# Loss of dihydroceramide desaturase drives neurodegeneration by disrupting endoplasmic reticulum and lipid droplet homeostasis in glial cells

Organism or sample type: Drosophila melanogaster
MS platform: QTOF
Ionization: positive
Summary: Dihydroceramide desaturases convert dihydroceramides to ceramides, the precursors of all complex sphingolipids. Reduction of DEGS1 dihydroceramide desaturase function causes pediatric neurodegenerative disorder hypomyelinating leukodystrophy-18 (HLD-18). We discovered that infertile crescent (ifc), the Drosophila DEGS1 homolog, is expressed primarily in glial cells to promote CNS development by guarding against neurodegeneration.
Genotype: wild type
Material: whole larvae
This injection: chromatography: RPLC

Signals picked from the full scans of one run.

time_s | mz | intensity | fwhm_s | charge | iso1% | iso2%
476 | 672.525 | 1.5e3 | 6 | 1 | 40 | -
478 | 355.241 | 1.9e3 | 22 | - | - | -
480 | 239.225 | 8.6e3 | 25 | 1 | 19 | -
482 | 628.499 | 1.5e3 | 8 | - | - | -
484 | 225.209 | 3.9e3 | 38 | - | - | -
484 | 266.244 | 2.5e3 | 22 | - | - | -
485 | 241.222 | 3.4e3 | 24 | - | - | -
488 | 453.228 | 2.3e3 | 22 | 1 | 22 | -
488 | 439.213 | 1.7e3 | 22 | - | - | -
491 | 584.473 | 2.0e3 | 7 | 1 | 37 | -
492 | 541.367 | 1.6e3 | 6 | 1 | 54 | -
493 | 563.349 | 2.2e3 | 6 | 1 | 39 | -
494 | 434.846 | 2.1e3 | 318 | - | - | -
498 | 540.447 | 2.3e3 | 7 | 1 | 31 | -
498 | 777.546 | 1.7e3 | 6 | 2 | 98 | -
498 | 414.321 | 1.7e3 | 7 | 1 | 34 | -
502 | 504.353 | 2.4e3 | 12 | 1 | 37 | -
503 | 755.532 | 2.1e3 | 6 | 2 | 82 | -
505 | 282.279 | 8.7e3 | 23 | 1 | 23 | -
506 | 496.421 | 2.5e3 | 8 | 1 | 33 | -
507 | 227.206 | 1.9e3 | 10 | - | - | -
507 | 354.336 | 1.4e3 | 6 | - | - | -
508 | 733.519 | 2.7e3 | 6 | 2 | 88 | -
509 | 266.244 | 2.0e3 | 10 | - | - | -
511 | 711.505 | 3.3e3 | 6 | 2 | 78 | -
512 | 425.214 | 3.7e3 | 16 | - | - | -
514 | 318.241 | 2.1e3 | 14 | - | - | -
514 | 313.274 | 3.2e3 | 6 | - | - | -
514 | 551.202 | 3.0e3 | 7 | - | - | -
514 | 399.259 | 2.6e3 | 7 | 1 | 34 | 25
514 | 770.668 | 2.1e3 | 5 | 1 | 55 | -
514 | 123.086 | 1.5e3 | 4 | - | - | -
515 | 707.503 | 6.5e3 | 6 | 1 | 49 | 22
515 | 713.585 | 5.7e3 | 6 | 1 | 50 | 13
515 | 685.576 | 4.9e3 | 4 | - | - | -
515 | 573.194 | 2.4e3 | 7 | - | - | -
515 | 529.218 | 2.2e3 | 7 | - | - | -
515 | 567.177 | 2.0e3 | 7 | 1 | 32 | -
515 | 706.506 | 1.7e3 | 6 | - | - | -
515 | 348.311 | 8.8e3 | 6 | 1 | 21 | -
